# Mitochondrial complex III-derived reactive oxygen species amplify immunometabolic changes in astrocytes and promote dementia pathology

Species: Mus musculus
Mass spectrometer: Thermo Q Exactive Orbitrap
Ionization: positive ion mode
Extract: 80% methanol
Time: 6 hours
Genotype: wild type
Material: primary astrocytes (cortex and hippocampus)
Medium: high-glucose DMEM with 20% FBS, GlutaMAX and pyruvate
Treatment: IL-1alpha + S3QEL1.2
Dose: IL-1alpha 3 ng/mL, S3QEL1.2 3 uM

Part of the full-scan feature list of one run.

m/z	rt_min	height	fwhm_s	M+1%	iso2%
83.060	0.26	4.4e6	16	-	-
83.060	0.42	2.7e6	7	-	-
81.045	0.55	1.4e6	31	-	-
81.045	0.85	1.4e6	12	-	-
81.045	1.08	1.4e6	18	-	-
81.045	1.12	1.4e6	4	-	-
83.060	1.42	2.7e6	5	-	-
81.045	1.56	1.4e6	13	-	-
83.060	1.65	4.0e6	7	-	-
83.060	1.69	5.9e6	19	-	-
553.389	1.69	6.7e5	9	33	-
589.460	1.71	2.1e6	9	34	6
663.453	1.71	9.1e5	9	42	13
564.429	1.71	7.6e5	9	37	8
576.465	1.71	5.2e5	10	34	-
721.506	1.71	5.1e5	7	46	-
531.407	1.73	1.1e7	8	35	5
391.284	1.73	9.5e6	11	25	4
680.479	1.73	1.1e6	10	52	14
149.023	1.73	1.0e6	11	7	-
190.050	1.73	6.7e5	11	-	-
89.841	1.73	5.3e5	4	-	-
84.508	1.75	1.2e6	6	-	-
830.567	1.75	7.6e5	14	58	-
86.950	1.75	6.3e5	5	-	-
856.583	1.75	5.6e5	11	39	-
808.583	1.77	1.8e7	13	51	-
806.568	1.77	5.6e6	13	55	-
780.552	1.77	3.4e6	12	45	-
836.614	1.77	2.7e6	12	50	-
832.583	1.77	2.0e6	12	57	-
766.536	1.77	1.8e6	14	51	-
764.521	1.77	1.0e6	14	64	-
796.582	1.77	9.3e5	14	51	-
790.535	1.77	9.2e5	12	57	-
792.551	1.77	8.8e5	15	51	-
792.588	1.77	8.6e5	13	54	-
748.526	1.77	8.2e5	13	39	-
89.841	1.77	7.5e5	9	-	-
858.598	1.77	7.1e5	11	49	-
776.555	1.77	6.0e5	13	52	-
728.521	1.77	5.2e5	14	44	-
760.583	1.79	3.1e7	15	49	13
782.568	1.79	1.8e7	13	48	26
732.553	1.79	1.5e7	14	45	-
810.598	1.79	1.2e7	13	47	19
758.568	1.79	7.7e6	13	46	-
786.599	1.79	6.4e6	13	46	-
834.599	1.79	3.1e6	13	55	-
730.537	1.79	2.7e6	14	47	-
746.568	1.79	1.8e6	14	44	-
750.541	1.79	1.8e6	15	54	-
794.604	1.79	1.3e6	12	54	26
794.567	1.79	1.1e6	15	55	-
756.552	1.79	1.1e6	14	56	-
754.536	1.79	9.0e5	14	49	-
752.556	1.79	8.9e5	14	46	23
804.552	1.79	8.5e5	13	47	-
768.588	1.79	8.3e5	14	48	23
718.537	1.79	8.3e5	17	50	-
774.542	1.79	8.1e5	13	47	-
740.521	1.79	6.7e5	15	59	-
84.619	1.79	6.3e5	14	-	-
81.393	1.79	6.1e5	14	-	-
778.573	1.79	5.0e5	12	44	-
522.161	1.81	2.5e7	17	31	35
706.537	1.81	3.1e6	14	46	11
766.573	1.81	1.1e6	14	60	-
704.522	1.81	1.1e6	14	42	-
724.526	1.81	9.8e5	17	45	21
904.589	1.81	7.5e5	14	45	19
772.584	1.81	7.3e5	14	45	-
744.552	1.81	5.9e5	15	56	-
734.568	1.83	7.4e6	15	46	11
788.614	1.83	2.5e6	15	48	12
768.551	1.83	2.1e6	17	50	25
580.214	1.83	2.0e6	26	-	-
720.553	1.83	8.4e5	14	55	-
836.545	1.83	5.9e5	15	63	-
812.545	1.83	5.0e5	18	48	-
582.210	1.85	7.2e5	24	40	-
774.598	1.85	6.8e5	15	-	-
838.558	1.85	5.2e5	17	69	-
84.506	1.85	5.2e5	5	-	-
581.217	1.89	6.8e5	24	-	-
703.574	1.91	3.9e6	17	43	13
731.605	1.91	1.1e6	17	48	12
414.284	1.93	1.1e6	15	24	-
701.558	1.93	8.2e5	17	45	-
83.060	2.07	5.5e6	8	-	-
426.357	2.13	2.5e6	22	28	-
448.341	2.13	6.0e5	21	29	-
564.358	2.13	5.7e5	13	25	8
524.371	2.15	3.6e6	23	30	6
480.344	2.15	6.3e5	21	31	-
522.355	2.17	4.2e6	22	27	-
544.339	2.17	1.3e6	21	31	-
546.354	2.17	5.8e5	22	35	-
400.342	2.19	2.6e6	22	26	4
520.337	2.19	7.8e5	18	26	-
476.306	2.19	6.9e5	13	21	-
398.326	2.21	1.6e6	21	25	-
432.280	2.21	5.6e5	12	20	-
496.339	2.27	8.2e6	22	26	5
372.310	2.27	8.0e5	22	26	-
518.321	2.27	5.3e5	22	29	-
83.060	2.29	6.0e6	24	-	-
494.324	2.31	1.3e6	21	26	-
370.295	2.35	5.4e5	21	25	-
124.087	2.46	7.1e5	54	-	-
114.091	2.54	1.2e6	54	-	-
83.060	2.61	4.9e6	9	-	-
114.091	2.63	1.4e6	43	8	-
195.123	2.65	8.4e5	9	9	-
83.060	2.82	4.3e6	5	-	-
244.190	2.91	8.7e5	7	13	-
151.096	2.91	7.9e5	5	-	-
226.180	2.91	5.8e5	7	12	-
247.166	2.96	1.4e6	11	11	-
124.087	2.96	1.2e6	33	6	-
79.021	3.00	8.5e5	4	-	-
98.071	3.04	5.8e5	60	-	-
81.017	3.07	1.1e6	4	-	-
79.021	3.15	8.6e7	4	-	-
98.071	3.17	5.3e5	20	-	-
81.017	3.19	7.3e6	26	-	-
80.020	3.19	1.1e6	8	4	-
157.035	3.24	1.7e6	17	5	9
79.021	3.26	1.3e8	15	2	6
120.048	3.28	6.6e6	26	5	5
80.020	3.28	1.2e6	6	3	14
79.024	3.30	9.8e5	15	-	-
123.055	3.41	2.6e7	21	7	-
79.024	3.43	6.7e5	18	-	-
124.087	3.45	6.5e5	12	-	-
98.071	3.47	5.1e5	9	-	-
79.021	3.54	5.1e7	17	3	-
83.060	3.71	3.3e6	8	-	-
83.060	3.87	3.4e6	7	-	-
83.060	4.04	3.8e6	13	-	-
79.021	4.09	8.9e6	23	-	-
152.070	4.09	7.0e5	8	-	-
83.060	4.11	4.0e6	7	-	-
81.045	4.13	1.5e6	13	-	-
170.081	4.17	1.0e7	18	9	1
152.070	4.17	9.1e5	13	8	-
83.060	4.20	4.0e6	5	-	-
81.045	4.26	1.5e6	34	-	-
83.060	4.28	4.1e6	14	-	-
355.063	4.43	2.2e6	21	21	3
79.021	4.52	4.4e6	12	-	-
124.087	4.52	8.0e5	138	-	-
247.166	4.52	7.3e5	197	-	-
246.170	4.56	2.1e6	26	13	1
130.159	4.78	3.9e6	24	9	-
81.045	5.09	1.3e6	20	-	-
83.060	5.14	3.6e6	9	-	-
232.154	5.18	4.3e6	17	12	1
83.060	5.27	3.6e6	20	-	-
79.021	5.40	2.4e6	41	-	-
200.103	5.47	5.4e5	13	9	-
123.055	5.60	6.8e5	34	-	-
210.133	5.65	5.1e5	16	9	-
98.071	5.71	7.7e5	180	-	-
114.066	5.73	4.2e7	14	0	-
227.125	5.73	4.2e6	12	9	-
136.048	5.73	2.9e6	16	5	-
115.069	5.73	2.0e6	14	2	-
115.063	5.73	5.1e5	13	6	-
172.119	5.76	1.7e6	18	7	-
124.087	5.78	6.8e5	151	-	-
79.021	5.87	1.6e6	8	-	-
146.117	5.91	1.1e6	21	9	-
128.953	5.95	5.3e5	105	-	-
218.138	5.98	8.0e6	15	11	1
83.060	6.00	3.6e6	34	-	-
158.117	6.02	5.3e6	13	9	-
216.170	6.02	6.2e5	13	11	-
83.060	6.11	3.5e6	15	-	-
229.154	6.15	5.0e5	15	12	-
189.073	6.18	2.5e6	13	6	1
137.046	6.33	4.6e6	17	5	-
159.028	6.33	2.3e6	17	6	-
200.054	6.35	5.7e5	16	8	-
79.021	6.55	1.2e6	16	-	-
121.084	6.57	8.1e5	5	-	-
144.102	6.59	1.9e6	11	8	-
262.164	6.61	1.4e6	14	13	-
98.071	6.61	6.3e5	11	-	-
83.060	6.66	4.2e6	14	-	-
103.054	6.66	7.4e5	6	-	-
166.092	6.68	9.5e5	12	10	55
175.119	6.68	6.3e5	28	7	-
207.113	6.70	2.1e6	12	13	-
190.086	6.70	8.5e5	13	14	-
540.195	6.70	6.1e5	12	39	17
234.077	6.70	5.1e5	22	8	-
166.086	6.72	1.5e8	13	10	-
120.081	6.72	3.8e7	13	0	-
121.084	6.72	3.4e6	13	4	-
210.050	6.72	1.9e6	17	10	-
118.065	6.72	1.3e6	13	12	9
518.213	6.72	1.0e6	11	49	16
144.081	6.72	9.2e5	13	12	-
167.083	6.72	6.4e5	12	6	-
149.060	6.72	6.3e5	13	10	-
79.021	6.74	1.1e6	6	-	-
289.103	6.74	6.5e5	17	-	-
86.096	6.74	5.0e5	4	-	-
165.051	6.76	3.3e6	94	-	-
79.021	6.86	1.1e6	10	-	-
114.091	6.86	8.9e5	8	-	-
132.095	6.86	6.4e5	12	-	-
98.071	6.88	7.6e5	13	-	-
123.055	6.90	7.5e5	68	-	-
105.042	6.90	5.0e5	94	-	-
204.123	6.92	6.7e7	15	10	1
86.096	6.92	1.5e7	13	5	-
104.070	6.92	5.3e5	12	-	-
132.102	6.94	1.9e8	15	0	-
133.105	6.94	1.4e7	15	3	1
83.060	6.94	3.8e6	11	-	-
173.128	6.94	3.0e6	11	10	-
106.086	6.94	1.6e6	13	5	-
119.089	6.96	2.3e6	6	-	-
416.260	6.96	9.7e5	11	30	15
345.186	6.96	8.1e5	13	23	16
132.106	6.98	1.5e6	10	-	-
132.097	6.98	1.4e6	12	-	-
255.118	6.98	1.3e6	38	-	-
130.086	6.98	1.0e6	16	9	16
438.242	6.98	5.3e5	12	31	13
79.021	7.02	1.0e6	6	-	-
134.027	7.02	6.0e5	15	-	-
114.091	7.04	9.5e5	6	-	-
98.071	7.04	6.7e5	11	-	-
83.060	7.06	3.5e6	6	-	-
118.082	7.06	6.6e5	5	-	-
118.086	7.12	1.0e8	15	0	1
176.139	7.12	1.2e7	16	8	1
119.089	7.12	5.9e6	15	2	-
140.068	7.12	1.8e6	10	5	-
137.046	7.12	1.0e6	9	-	-
264.081	7.12	5.1e5	12	11	-
242.099	7.14	5.1e6	15	9	1
81.045	7.14	1.1e6	5	-	-
277.100	7.14	5.1e5	43	-	-
220.118	7.16	1.1e7	16	9	1
291.069	7.20	1.7e6	16	11	5
137.046	7.20	1.3e6	11	6	-
315.166	7.20	1.1e6	10	15	-
81.045	7.20	1.0e6	4	-	-
307.043	7.22	7.9e5	13	10	8
83.060	7.24	3.7e6	29	-	-
86.096	7.26	1.6e7	7	6	-
133.099	7.26	6.3e5	4	5	-
104.070	7.26	5.2e5	19	-	-
198.087	7.28	9.8e6	11	8	1
248.149	7.28	2.6e6	15	12	1
438.242	7.28	6.7e5	15	32	14
416.260	7.30	1.1e6	12	31	10
86.096	7.32	1.7e7	10	6	-
132.107	7.32	1.2e6	16	6	66
176.066	7.32	1.1e6	16	7	-
345.186	7.32	8.1e5	13	-	-
133.099	7.32	6.2e5	9	-	-
98.071	7.32	6.0e5	13	-	-
132.097	7.34	1.2e6	13	-	-
123.055	7.34	7.1e5	59	-	-
104.070	7.34	5.5e5	5	-	-
132.106	7.36	1.1e6	13	6	-
165.051	7.41	4.3e6	38	-	-
162.076	7.41	1.2e6	12	8	-
98.071	7.41	6.0e5	92	-	-
171.076	7.45	7.7e5	13	9	-
146.081	7.45	5.9e5	11	6	-
205.056	7.47	5.2e5	11	-	-
165.051	7.49	4.3e6	12	-	-
83.060	7.51	2.7e6	9	-	-
205.097	7.68	1.6e7	15	12	1
188.070	7.68	7.6e6	15	12	1
249.061	7.68	9.2e5	16	12	-
266.074	7.70	6.4e5	11	9	-
204.134	7.72	1.9e6	16	9	-
150.058	7.74	3.8e7	13	0	5
133.032	7.74	5.3e6	13	5	5
151.061	7.74	2.1e6	14	2	5
104.053	7.74	1.3e6	13	5	5
81.045	7.74	1.1e6	102	-	-
83.060	7.77	3.3e6	18	-	-
232.049	7.77	6.1e5	18	11	18
194.022	7.77	5.6e5	15	5	-
141.066	7.81	7.5e5	14	7	-
83.060	7.83	3.0e6	10	-	-
104.070	8.00	1.2e6	20	5	-
203.139	8.00	8.7e5	13	10	-
148.097	8.04	8.3e5	15	7	-
236.038	8.04	5.3e5	16	12	15
130.086	8.06	5.2e5	30	8	-
165.051	8.12	4.8e6	31	-	-
206.077	8.14	2.2e6	248	-	-
72.081	8.16	1.6e6	5	-	-
263.085	8.18	7.8e5	19	15	15
116.071	8.25	2.2e7	5	-	-
83.060	8.25	2.8e6	31	-	-
162.050	8.25	5.6e5	15	-	-
317.155	8.27	5.7e5	12	22	14
374.213	8.27	5.4e5	11	23	10
118.086	8.29	9.1e7	15	0	-
241.103	8.29	1.3e6	16	11	13
124.087	8.29	8.5e5	5	7	-
159.113	8.29	8.3e5	12	8	-
119.089	8.31	5.3e6	15	2	1
72.081	8.31	4.7e6	10	5	-
163.133	8.31	2.8e6	33	-	-
170.092	8.33	7.8e6	15	8	1
118.090	8.33	7.3e5	14	5	60
116.071	8.37	4.6e7	12	0	-
117.074	8.37	2.6e6	14	7	-
203.139	8.43	5.2e5	15	9	-
104.107	8.45	3.9e6	5	-	-
165.051	8.50	5.3e6	24	-	-
167.048	8.50	7.7e5	123	-	-
104.107	8.52	9.3e6	4	-	-
229.154	8.56	6.8e5	14	13	-
104.071	8.67	8.1e5	30	-	-
162.112	8.79	3.6e7	11	8	1
104.107	8.79	2.8e7	15	-	-
160.133	8.79	3.9e6	10	9	-
136.076	8.79	2.1e6	5	-	-
189.087	8.79	7.8e5	11	10	-
182.048	8.79	5.6e5	16	5	-
146.117	8.81	5.0e6	11	7	-
83.060	8.81	3.1e6	39	-	-
211.069	8.81	8.1e5	10	9	-
105.104	8.87	6.2e5	5	-	-
104.107	8.91	1.8e8	10	0	-
105.110	8.91	1.0e7	10	2	-
163.133	8.91	3.0e6	15	-	-
243.183	8.91	8.9e5	6	12	28
221.186	8.91	6.6e5	8	12	-
225.072	8.91	6.5e5	122	-	-
166.052	8.91	6.1e5	170	-	-
119.049	8.93	6.9e5	11	10	-
182.081	8.95	5.0e7	17	10	1
123.044	8.95	1.3e6	17	8	-
565.187	8.95	1.0e6	13	44	12
104.104	8.95	9.7e5	10	-	-
165.054	8.97	5.8e6	17	10	1
136.076	8.97	5.1e6	16	9	-
226.045	8.97	1.0e6	22	11	-
384.113	8.97	9.7e5	19	29	13
147.044	8.97	7.1e5	17	-	-
261.144	8.97	6.1e5	11	10	-
144.048	8.97	5.7e5	22	-	-
79.021	8.99	6.9e5	111	-	-
265.111	9.02	8.0e6	23	11	5
263.061	9.04	1.7e6	26	14	3
122.071	9.04	1.1e6	25	-	-
228.098	9.06	8.1e5	10	11	-
139.050	9.10	1.5e6	11	7	-
122.081	9.10	1.0e6	19	-	-
170.092	9.20	8.0e6	14	8	1
176.139	9.20	5.2e5	27	9	-
175.108	9.27	2.9e6	14	7	-
118.086	9.29	1.1e7	46	6	-
104.071	9.29	2.3e6	22	-	-
197.089	9.29	1.2e6	13	8	-
205.068	9.35	5.4e6	27	7	1
265.077	9.39	6.3e5	25	-	-
287.058	9.41	5.0e5	20	15	-
130.086	9.46	2.1e6	17	6	-
104.071	9.50	3.0e6	5	-	-
104.071	9.58	3.3e6	11	5	-
203.139	9.58	6.5e5	24	10	-
166.053	9.60	1.9e6	11	5	4
188.035	9.60	8.6e5	11	5	4
263.061	9.65	1.7e6	15	15	14
148.097	9.65	8.4e5	15	6	-
89.107	9.65	5.8e5	53	-	-
203.052	9.67	3.5e6	11	6	1
234.077	9.67	2.8e6	13	8	6
105.042	9.67	1.2e6	12	-	-
263.073	9.67	9.1e5	11	11	-
175.119	9.67	5.0e5	21	9	-
391.101	9.69	2.3e6	8	15	4
244.079	9.69	1.6e6	10	8	-
307.026	9.69	7.5e5	8	-	-
390.105	9.69	6.2e5	8	-	-
276.192	9.71	6.7e5	10	16	-
230.575	9.75	1.2e6	7	23	-
468.141	9.75	1.1e6	9	15	-
426.625	9.75	5.3e5	7	-	-
280.091	9.76	1.3e8	19	9	1
269.094	9.76	5.6e6	18	32	-
133.080	9.76	2.4e6	5	-	-
221.018	9.76	1.3e6	20	-	-
270.092	9.76	8.2e5	18	23	-
397.646	9.78	1.2e7	13	40	-
296.065	9.78	1.0e7	19	8	7
